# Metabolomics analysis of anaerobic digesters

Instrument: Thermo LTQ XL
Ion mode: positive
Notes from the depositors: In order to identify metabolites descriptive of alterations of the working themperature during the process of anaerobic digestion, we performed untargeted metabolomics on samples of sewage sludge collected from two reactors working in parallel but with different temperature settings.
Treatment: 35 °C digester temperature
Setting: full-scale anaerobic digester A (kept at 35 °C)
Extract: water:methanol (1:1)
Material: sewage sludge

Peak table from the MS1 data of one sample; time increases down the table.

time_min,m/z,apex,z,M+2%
10.17,189.123,1.8e4,-,-
10.17,286.094,1.0e4,-,-
10.19,165.109,1.1e5,-,-
10.19,286.107,3.9e4,-,-
10.19,502.373,2.4e4,-,-
10.19,305.055,1.9e4,-,-
10.19,503.375,1.5e4,-,-
10.19,304.080,1.3e4,-,-
10.19,324.085,1.3e4,-,-
10.19,303.709,1.0e4,-,-
10.22,268.103,8.1e4,-,-
10.22,286.106,3.7e4,-,-
10.22,303.045,3.4e4,-,-
10.22,458.347,2.4e4,-,-
10.22,286.124,2.0e4,-,-
10.22,81.987,1.5e4,-,-
10.22,546.399,1.4e4,-,-
10.23,286.120,4.1e4,-,-
10.23,229.154,1.8e4,-,-
10.23,150.094,1.7e4,-,-
10.23,286.127,1.6e4,-,-
10.23,391.284,1.3e4,-,-
10.23,303.013,1.3e4,-,-
10.23,627.109,1.1e4,-,-
10.23,345.166,1.1e4,-,-
10.23,168.068,1.1e4,-,-
10.25,303.085,4.4e4,-,-
10.25,303.049,3.1e4,-,-
10.25,414.321,2.7e4,-,-
10.26,288.110,1.9e5,-,-
10.26,165.109,1.5e5,-,-
10.26,302.992,1.6e4,-,-
10.29,274.273,1.3e4,-,-
10.29,537.676,1.1e4,-,-
10.29,285.973,1.1e4,-,-
10.29,301.052,1.0e4,-,-
10.30,164.171,1.7e4,-,-
10.30,343.023,1.3e4,-,-
10.30,286.254,9.1e3,-,-
10.32,268.096,3.3e4,-,-
10.32,269.106,8.8e3,-,-
10.32,306.263,7.9e3,-,-
10.33,146.094,1.8e4,-,-
10.33,146.099,1.1e4,-,-
10.36,146.093,2.3e4,-,-
10.36,553.205,1.3e4,-,-
10.36,571.166,9.1e3,-,-
10.38,286.107,4.2e4,-,-
10.38,277.052,3.4e4,-,-
10.38,164.115,3.1e4,-,-
10.38,567.360,1.7e4,3,-
10.38,286.127,1.6e4,-,-
10.38,224.128,1.2e4,-,-
10.38,302.305,1.1e4,-,-
10.38,286.092,1.1e4,-,-
10.38,83.060,9.7e3,-,-
10.39,166.106,1.7e5,1,-
10.39,378.979,2.0e4,-,-
10.39,164.049,1.7e4,-,-
10.39,401.177,1.6e4,-,-
10.39,204.141,1.4e4,-,-
10.39,59.061,1.0e4,-,-
10.41,200.023,3.8e5,1,-
10.41,176.139,1.7e5,-,-
10.41,181.028,4.9e4,-,-
10.41,281.189,4.3e4,-,-
10.41,570.163,4.3e4,-,-
10.41,268.098,3.3e4,-,-
10.41,81.987,2.3e4,-,-
10.41,364.091,2.1e4,-,-
10.41,552.350,1.8e4,-,-
10.42,449.216,9.2e4,1,-
10.42,116.070,8.2e4,-,-
10.42,140.001,7.5e4,-,-
10.42,192.141,6.4e4,-,-
10.42,263.178,4.5e4,-,-
10.42,219.017,4.4e4,-,-
10.42,286.122,3.3e4,-,-
10.42,289.112,1.9e4,-,-
10.42,158.012,1.7e4,-,-
10.42,286.097,1.6e4,-,-
10.42,104.107,1.6e4,-,-
10.42,567.026,1.5e4,-,-
10.42,269.097,1.0e4,-,-
10.42,222.151,9.8e3,-,-
10.42,270.093,9.4e3,-,-
10.44,123.091,1.5e5,1,-
10.44,74.096,8.1e4,-,-
10.44,101.071,5.4e4,-,-
10.44,136.940,5.3e4,-,-
10.44,325.073,5.3e4,-,-
10.44,178.125,3.8e4,-,-
10.44,158.996,3.1e4,-,-
10.44,246.206,3.0e4,-,-
10.44,226.122,2.4e4,-,-
10.44,196.952,2.3e4,-,-
10.44,330.151,1.6e4,-,-
10.44,268.082,1.4e4,-,-
10.44,242.087,1.4e4,-,-
10.44,286.129,1.2e4,-,-
10.44,372.347,9.9e3,-,-
10.45,104.992,3.0e5,-,-
10.45,120.966,1.3e5,-,-
10.45,164.113,8.2e4,-,-
10.45,286.120,4.4e4,-,-
10.45,164.117,3.1e4,-,-
10.45,170.128,2.6e4,-,-
10.45,218.033,2.1e4,-,-
10.45,479.276,1.5e4,-,-
10.45,166.114,1.3e4,-,-
10.45,77.071,1.2e4,-,-
10.45,214.083,9.2e3,-,-
10.47,552.684,1.6e4,-,-
10.47,114.091,1.3e4,-,-
10.47,537.674,1.1e4,-,-
10.48,363.005,5.5e4,-,-
10.48,326.067,3.6e4,-,-
10.48,212.086,2.0e4,-,-
10.50,268.096,3.3e4,-,-
10.50,240.999,2.9e4,-,-
10.50,450.648,2.5e4,-,-
10.50,122.964,1.5e4,-,-
10.51,347.031,2.9e5,1,8
10.51,593.201,2.0e5,1,-
10.51,180.978,7.5e4,-,-
10.51,609.175,2.7e4,-,-
10.51,278.955,1.1e4,-,-
10.53,140.068,1.9e5,-,-
10.53,369.013,9.4e4,-,-
10.53,277.061,8.6e4,-,-
10.53,64.017,6.5e4,-,-
10.53,331.080,4.7e4,-,-
10.53,64.030,2.2e4,-,-
10.53,156.042,2.1e4,-,-
10.53,96.921,1.8e4,-,-
10.54,239.099,3.8e4,-,-
10.54,460.119,1.6e4,-,-
10.55,451.016,4.2e4,-,-
10.55,381.047,2.7e4,-,-
10.57,261.080,2.8e4,-,-
10.57,263.092,2.1e4,-,-
10.57,121.974,1.8e4,-,-
10.57,173.788,1.6e4,-,-
10.57,238.999,1.4e4,-,-
10.58,299.043,7.1e4,-,-
10.58,287.117,4.6e4,-,-
10.58,62.981,2.0e4,-,-
10.58,508.991,1.5e4,-,-
10.60,477.204,4.3e4,-,-
10.60,82.945,2.4e4,-,-
10.60,268.084,1.9e4,-,-
10.60,262.085,1.6e4,-,-
10.61,611.082,1.1e5,-,-
10.61,285.065,5.7e4,-,-
10.61,499.185,5.5e4,-,-
10.61,521.168,3.8e4,-,-
10.61,568.175,3.6e4,-,-
10.61,331.080,3.6e4,-,-
10.61,240.103,2.8e4,-,-
10.61,590.157,2.6e4,-,-
10.61,186.981,2.3e4,-,-
10.63,120.966,3.4e5,-,-
10.63,447.076,3.1e5,1,-
10.63,80.948,9.1e4,-,-
10.63,269.012,3.7e4,-,-
10.63,543.149,3.0e4,-,-
10.63,330.060,2.1e4,-,-
10.64,186.991,1.2e5,-,-
10.64,186.987,6.9e4,-,-
10.64,268.983,4.3e4,-,-
10.64,269.014,2.7e4,-,-
10.64,239.116,2.1e4,-,-
10.66,529.078,1.3e5,1,-
10.66,284.073,1.3e5,-,-
10.66,88.075,3.5e4,-,-
10.66,269.062,2.6e4,-,-
10.66,106.971,1.6e4,-,-
10.67,268.990,8.1e4,-,-
10.67,693.085,3.3e4,-,-
10.67,66.149,2.3e4,-,-
10.67,391.103,2.1e4,-,-
10.69,105.007,7.8e4,-,-
10.69,351.010,3.1e4,-,-
10.69,254.982,2.5e4,-,-
10.69,477.206,2.4e4,-,-
10.69,268.870,2.1e4,-,-
10.69,413.085,1.9e4,-,-
10.70,352.005,1.8e5,-,-
10.70,261.083,4.4e4,-,-
10.70,65.012,3.9e4,-,-
10.70,448.079,3.7e4,-,-
10.70,268.980,3.6e4,-,-
10.70,61.310,2.7e4,-,-
10.70,775.090,2.7e4,-,-
10.70,122.964,2.4e4,-,-
10.70,134.018,2.1e4,-,-
10.70,268.973,2.0e4,-,-
10.71,146.018,3.8e5,-,-
10.71,516.010,8.0e4,-,-
10.71,271.002,7.4e4,-,-
10.71,186.921,3.8e4,-,-
10.71,107.966,1.1e4,-,-
10.73,186.998,1.9e5,-,-
10.73,761.018,4.6e4,-,-
10.74,679.015,9.7e4,-,-
10.74,105.007,7.9e4,-,-
10.74,187.003,6.7e4,-,-
10.74,106.996,5.2e4,-,-
10.74,187.032,4.1e4,-,-
10.74,435.010,2.5e4,-,-
10.76,269.004,1.1e5,-,-
10.76,104.987,7.3e4,-,-
10.76,598.013,4.9e4,-,-
10.76,187.007,3.9e4,-,-
10.76,408.959,3.6e4,-,-
10.76,186.976,3.0e4,-,-
10.76,432.981,2.9e4,-,-
10.76,374.963,2.5e4,-,-
10.76,194.619,1.7e4,-,-
10.76,105.242,1.6e4,-,-
10.76,51.115,1.5e4,-,-
10.77,188.999,8.6e4,-,-
10.77,268.984,4.1e4,-,-
10.77,268.975,3.8e4,-,-
10.77,186.979,2.9e4,-,-
10.79,269.006,8.7e4,-,-
10.79,186.987,7.2e4,-,-
10.79,612.984,1.5e4,-,-
10.80,186.991,1.6e5,-,-
10.80,128.953,5.1e4,-,-
10.82,187.003,6.3e4,-,-
10.82,186.958,4.6e4,-,-
10.82,246.951,4.3e4,-,-
10.82,187.069,3.9e4,-,-
10.82,186.974,3.1e4,-,-
10.82,353.005,3.0e4,-,-
10.82,680.018,2.3e4,-,-
10.83,82.026,1.3e5,-,-
10.83,292.959,5.4e4,-,-
10.83,326.957,4.4e4,-,-
10.83,448.978,4.1e4,-,-
10.84,597.010,2.3e5,-,-
10.84,325.073,5.3e4,-,-
10.84,268.097,3.0e4,-,-
10.84,164.948,2.4e4,-,-
10.84,285.975,2.2e4,-,-
10.86,576.086,4.4e4,-,-
10.86,186.977,3.5e4,-,-
10.86,350.992,2.4e4,-,-
10.86,269.126,2.4e4,-,-
10.86,658.090,2.1e4,-,-
10.86,286.970,1.9e4,-,-
10.86,123.091,1.5e4,-,-
10.87,268.987,2.7e4,-,-
10.87,413.083,2.7e4,-,-
10.87,693.087,1.8e4,-,-
10.89,268.992,9.4e4,-,-
10.90,104.975,4.8e4,-,-
10.92,105.023,8.7e4,-,-
10.92,186.958,2.8e4,-,-
10.92,490.963,2.6e4,-,-
10.95,326.066,4.5e4,-,-
10.95,346.052,4.3e4,-,-
10.95,106.996,3.6e4,-,-
10.95,331.077,2.9e4,-,-
10.95,93.809,2.0e4,-,-
10.95,203.972,1.8e4,-,-
10.95,173.788,1.4e4,-,-
10.96,328.926,1.8e5,-,-
10.96,268.993,9.1e4,-,-
10.96,410.929,7.8e4,-,-
10.96,88.075,4.5e4,-,-
10.96,186.969,1.2e4,-,-
10.97,246.923,2.3e5,-,-
10.97,332.074,4.0e4,-,-
10.99,164.920,3.3e5,-,-
10.99,492.931,4.3e4,-,-
10.99,574.935,3.4e4,-,-
10.99,105.012,1.6e4,-,-
11.00,508.990,2.2e4,-,-
11.00,65.012,2.1e4,-,-
11.00,258.131,2.1e4,-,-
11.02,325.072,3.5e4,-,-
11.02,268.977,3.4e4,-,-
11.02,186.921,2.5e4,-,-
11.02,158.912,1.7e4,-,-
11.03,451.149,3.0e4,-,-
11.05,594.204,3.8e4,-,-
11.05,595.198,2.3e4,-,-
11.05,180.894,2.0e4,-,-
11.05,625.729,1.6e4,-,-
11.06,432.981,1.4e4,-,-
11.06,392.095,1.3e4,-,-
11.08,226.988,5.5e4,-,-
11.08,306.851,1.5e4,-,-
11.09,268.993,6.4e4,-,-
11.09,447.076,2.4e4,-,-
11.09,186.978,2.2e4,-,-
11.09,530.981,1.8e4,-,-
11.09,164.947,1.8e4,-,-
11.11,244.954,1.2e5,-,-
11.11,331.081,5.0e4,-,-
11.11,374.962,2.7e4,-,-
11.11,371.079,1.9e4,-,-
11.11,375.250,1.7e4,-,-
11.12,452.634,3.4e4,-,-
11.12,187.005,3.2e4,-,-
11.12,443.629,1.6e4,-,-
11.12,224.941,1.6e4,-,-
11.13,344.984,7.6e4,-,-
11.13,162.950,5.5e4,-,-
11.13,105.000,3.6e4,-,-
11.13,186.975,2.6e4,-,-
11.13,414.078,1.9e4,-,-
11.13,254.982,1.6e4,-,-
11.15,80.948,1.5e5,-,-
11.15,413.083,2.7e4,-,-
11.15,64.018,2.6e4,-,-
11.16,494.083,1.1e5,-,-
11.16,615.183,3.1e4,-,-
11.16,451.151,2.2e4,-,-
11.16,453.633,1.6e4,-,-
11.18,508.990,2.5e4,-,-
11.18,524.624,1.5e4,-,-
11.18,626.063,1.3e4,-,-
11.19,198.185,1.7e4,-,-
11.21,82.945,3.9e4,-,-
11.21,165.010,2.1e4,-,-
11.21,453.136,2.1e4,-,-
11.21,173.788,1.8e4,-,-
11.22,121.974,1.9e4,-,-
11.22,299.043,1.6e4,-,-
11.24,287.116,1.3e5,-,-
11.24,308.101,6.6e4,-,-
11.24,450.649,5.3e4,1,-
11.24,594.204,3.2e4,-,-
11.24,310.099,2.7e4,-,-
11.24,311.094,2.0e4,-,-
11.25,597.172,2.5e4,-,-
11.27,123.092,2.3e4,-,-
11.27,277.062,2.0e4,-,-
11.28,366.975,1.1e5,-,-
11.28,262.981,1.0e5,-,-
11.28,128.953,5.3e4,-,-
11.28,443.628,3.2e4,-,-
11.28,106.086,2.0e4,-,-
11.29,412.080,2.3e5,-,-
11.29,331.080,5.4e4,-,-
11.29,463.628,3.8e4,-,-
11.29,595.197,2.4e4,-,-
11.29,330.059,1.7e4,-,-
11.31,390.099,2.2e5,-,-
11.31,62.981,2.5e4,-,-
11.32,452.634,4.8e4,1,-
11.32,308.104,3.5e4,-,-
11.32,392.095,2.3e4,-,-
11.32,658.090,2.0e4,-,-
11.32,484.123,1.3e4,-,-
11.32,99.360,1.2e4,-,-
11.34,88.075,4.8e4,-,-
11.34,262.898,1.3e4,-,-
11.35,104.987,4.0e4,-,-
11.35,426.987,3.0e4,-,-
11.35,326.957,1.8e4,-,-
11.35,121.969,1.3e4,-,-
11.37,82.945,2.9e4,-,-
11.37,106.971,2.0e4,-,-
11.38,104.990,2.1e5,-,-
11.38,64.015,1.2e5,-,-
11.38,186.991,7.5e4,-,-
11.38,186.999,5.8e4,-,-
11.38,308.087,4.1e4,-,-
11.38,453.083,3.3e4,-,-
11.38,269.006,2.7e4,-,-
11.38,471.613,2.0e4,-,-
11.38,345.987,1.9e4,-,-
11.38,268.102,1.9e4,-,-
11.40,308.090,5.1e4,-,-
11.40,268.994,4.7e4,-,-
11.40,164.947,2.3e4,-,-
11.41,330.063,1.2e4,-,-
11.43,331.081,4.4e4,-,-
11.43,286.120,2.4e4,-,-
11.43,375.250,2.3e4,-,-
11.43,524.622,2.1e4,-,-
11.43,464.128,2.1e4,-,-
11.43,330.058,2.0e4,-,-
11.43,277.061,2.0e4,-,-
11.43,413.085,1.7e4,-,-
11.43,106.086,1.3e4,-,-
11.44,287.116,1.4e5,-,-
11.44,308.101,6.2e4,-,-
11.44,187.000,4.0e4,-,-
11.44,81.987,3.6e4,-,-
11.44,483.621,3.6e4,-,-
11.44,178.125,2.9e4,-,-
11.44,140.002,2.6e4,-,-
11.44,203.972,2.3e4,-,-
11.44,311.095,2.0e4,-,-
11.44,308.933,1.1e4,-,-
